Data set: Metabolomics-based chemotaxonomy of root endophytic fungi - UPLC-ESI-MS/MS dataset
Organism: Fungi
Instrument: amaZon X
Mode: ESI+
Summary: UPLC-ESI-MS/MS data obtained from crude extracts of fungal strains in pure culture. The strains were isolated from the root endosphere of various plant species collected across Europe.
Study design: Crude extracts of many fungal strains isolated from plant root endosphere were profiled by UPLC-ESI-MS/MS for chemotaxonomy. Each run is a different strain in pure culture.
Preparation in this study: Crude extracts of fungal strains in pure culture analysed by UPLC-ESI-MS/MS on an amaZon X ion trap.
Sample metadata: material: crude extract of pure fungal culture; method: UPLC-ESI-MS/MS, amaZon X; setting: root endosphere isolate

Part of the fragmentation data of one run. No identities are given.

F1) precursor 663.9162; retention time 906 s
#1 mass=411.057, height=242
#2 mass=494.959, height=231
#3 mass=496.166, height=276
#4 mass=548.267, height=216
#5 mass=551.110, height=591
#6 mass=551.307, height=448
#7 mass=552.127, height=654
#8 mass=552.340, height=286
#9 mass=607.307, height=999
#10 mass=608.248, height=585

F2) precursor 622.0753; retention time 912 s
#1 mass=251.085, height=140
#2 mass=260.016, height=140
#3 mass=311.042, height=95
#4 mass=396.053, height=99
#5 mass=414.075, height=96
#6 mass=483.306, height=262
#7 mass=540.296, height=999
#8 mass=546.522, height=92
#9 mass=602.241, height=99
#10 mass=620.369, height=159

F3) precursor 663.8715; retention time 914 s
#1 mass=234.017, height=151
#2 mass=495.041, height=243
#3 mass=496.076, height=103
#4 mass=497.023, height=86
#5 mass=551.176, height=603
#6 mass=552.166, height=320
#7 mass=553.270, height=114
#8 mass=607.279, height=999
#9 mass=608.296, height=147
#10 mass=609.279, height=106

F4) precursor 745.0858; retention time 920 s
#1 mass=463.133, height=142
#2 mass=494.053, height=111
#3 mass=526.275, height=147
#4 mass=604.533, height=107
#5 mass=639.436, height=111
#6 mass=663.328, height=170
#7 mass=664.443, height=999
#8 mass=665.359, height=384
#9 mass=743.188, height=155
#10 mass=743.586, height=108

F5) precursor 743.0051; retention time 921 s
#1 mass=493.190, height=36
#2 mass=601.452, height=34
#3 mass=603.410, height=34
#4 mass=607.395, height=143
#5 mass=608.349, height=74
#6 mass=609.258, height=45
#7 mass=663.350, height=999
#8 mass=664.364, height=333
#9 mass=665.438, height=62
#10 mass=741.503, height=149

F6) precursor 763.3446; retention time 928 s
#1 mass=279.897, height=86
#2 mass=529.268, height=294
#3 mass=530.281, height=426
#4 mass=547.205, height=324
#5 mass=548.227, height=413
#6 mass=549.312, height=137
#7 mass=681.150, height=99
#8 mass=681.396, height=215
#9 mass=682.346, height=999
#10 mass=683.343, height=117

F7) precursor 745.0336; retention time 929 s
#1 mass=461.935, height=93
#2 mass=464.176, height=97
#3 mass=604.572, height=179
#4 mass=608.483, height=131
#5 mass=660.370, height=84
#6 mass=663.266, height=137
#7 mass=664.326, height=999
#8 mass=664.505, height=392
#9 mass=665.381, height=509
#10 mass=708.459, height=86

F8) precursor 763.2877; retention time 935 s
#1 mass=281.116, height=619
#2 mass=327.773, height=501
#3 mass=441.085, height=438
#4 mass=483.056, height=551
#5 mass=507.218, height=550
#6 mass=527.084, height=552
#7 mass=635.835, height=649
#8 mass=643.526, height=446
#9 mass=682.328, height=557
#10 mass=744.582, height=999

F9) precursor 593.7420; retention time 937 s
#1 mass=310.178, height=437
#2 mass=331.022, height=400
#3 mass=337.053, height=430
#4 mass=415.147, height=409
#5 mass=469.022, height=494
#6 mass=469.269, height=999
#7 mass=470.209, height=530
#8 mass=556.116, height=676
#9 mass=574.303, height=366
#10 mass=577.241, height=843

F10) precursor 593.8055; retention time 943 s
#1 mass=328.054, height=332
#2 mass=413.084, height=636
#3 mass=454.273, height=999
#4 mass=455.272, height=943
#5 mass=508.335, height=248
#6 mass=510.299, height=787
#7 mass=558.303, height=236
#8 mass=562.334, height=523
#9 mass=574.437, height=230
#10 mass=575.277, height=859

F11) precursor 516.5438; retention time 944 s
#1 mass=232.125, height=267
#2 mass=265.086, height=999
#3 mass=266.104, height=518
#4 mass=289.959, height=254
#5 mass=292.116, height=604
#6 mass=293.193, height=259
#7 mass=310.080, height=234
#8 mass=311.225, height=232
#9 mass=338.058, height=422
#10 mass=458.929, height=211

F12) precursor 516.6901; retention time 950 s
#1 mass=247.110, height=84
#2 mass=264.185, height=164
#3 mass=265.127, height=999
#4 mass=266.161, height=147
#5 mass=292.102, height=791
#6 mass=293.094, height=180
#7 mass=310.131, height=479
#8 mass=311.127, height=164
#9 mass=338.106, height=417
#10 mass=339.103, height=92

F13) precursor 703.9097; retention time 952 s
#1 mass=263.012, height=253
#2 mass=418.936, height=999
#3 mass=419.980, height=286
#4 mass=447.050, height=168
#5 mass=466.140, height=208
#6 mass=569.185, height=784
#7 mass=570.274, height=395
#8 mass=623.273, height=236
#9 mass=684.388, height=307
#10 mass=702.394, height=235

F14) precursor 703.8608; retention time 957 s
#1 mass=219.928, height=190
#2 mass=302.959, height=367
#3 mass=419.019, height=687
#4 mass=496.991, height=244
#5 mass=569.148, height=999
#6 mass=569.341, height=311
#7 mass=589.809, height=193
#8 mass=599.459, height=328
#9 mass=621.148, height=205
#10 mass=629.209, height=228

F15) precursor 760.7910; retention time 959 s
#1 mass=516.249, height=79
#2 mass=525.053, height=104
#3 mass=560.744, height=88
#4 mass=680.650, height=79
#5 mass=680.872, height=87
#6 mass=681.375, height=999
#7 mass=681.876, height=184
#8 mass=682.317, height=234
#9 mass=683.336, height=170
#10 mass=715.398, height=97

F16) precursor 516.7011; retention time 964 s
#1 mass=264.128, height=120
#2 mass=265.143, height=999
#3 mass=266.149, height=148
#4 mass=292.124, height=712
#5 mass=293.084, height=130
#6 mass=310.160, height=438
#7 mass=311.141, height=127
#8 mass=338.096, height=580
#9 mass=339.093, height=119
#10 mass=488.298, height=80

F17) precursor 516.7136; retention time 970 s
#1 mass=259.990, height=114
#2 mass=264.104, height=345
#3 mass=265.070, height=999
#4 mass=265.226, height=336
#5 mass=266.128, height=353
#6 mass=292.126, height=949
#7 mass=293.143, height=158
#8 mass=310.124, height=967
#9 mass=311.136, height=164
#10 mass=338.106, height=784

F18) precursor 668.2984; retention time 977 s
#1 mass=346.959, height=37
#2 mass=479.209, height=21
#3 mass=530.179, height=49
#4 mass=535.053, height=22
#5 mass=586.338, height=297
#6 mass=587.324, height=999
#7 mass=588.334, height=135
#8 mass=610.459, height=22
#9 mass=650.545, height=52
#10 mass=651.367, height=25

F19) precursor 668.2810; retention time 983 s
#1 mass=568.398, height=145
#2 mass=583.405, height=271
#3 mass=585.178, height=260
#4 mass=586.957, height=206
#5 mass=587.398, height=999
#6 mass=588.317, height=295
#7 mass=609.210, height=158
#8 mass=609.710, height=210
#9 mass=651.428, height=235
#10 mass=666.467, height=267

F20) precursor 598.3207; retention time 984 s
#1 mass=296.084, height=221
#2 mass=313.209, height=248
#3 mass=371.039, height=148
#4 mass=483.093, height=143
#5 mass=515.126, height=220
#6 mass=515.838, height=87
#7 mass=516.273, height=999
#8 mass=516.990, height=312
#9 mass=553.241, height=141
#10 mass=579.123, height=77

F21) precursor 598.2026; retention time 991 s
#1 mass=249.053, height=293
#2 mass=272.732, height=621
#3 mass=284.960, height=999
#4 mass=311.085, height=287
#5 mass=342.928, height=407
#6 mass=346.142, height=840
#7 mass=403.022, height=370
#8 mass=553.303, height=536
#9 mass=578.929, height=498
#10 mass=581.522, height=786

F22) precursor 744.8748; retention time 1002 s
#1 mass=239.022, height=124
#2 mass=275.928, height=136
#3 mass=325.115, height=121
#4 mass=363.240, height=186
#5 mass=404.897, height=136
#6 mass=663.484, height=270
#7 mass=664.339, height=999
#8 mass=665.365, height=256
#9 mass=727.273, height=149
#10 mass=728.440, height=164
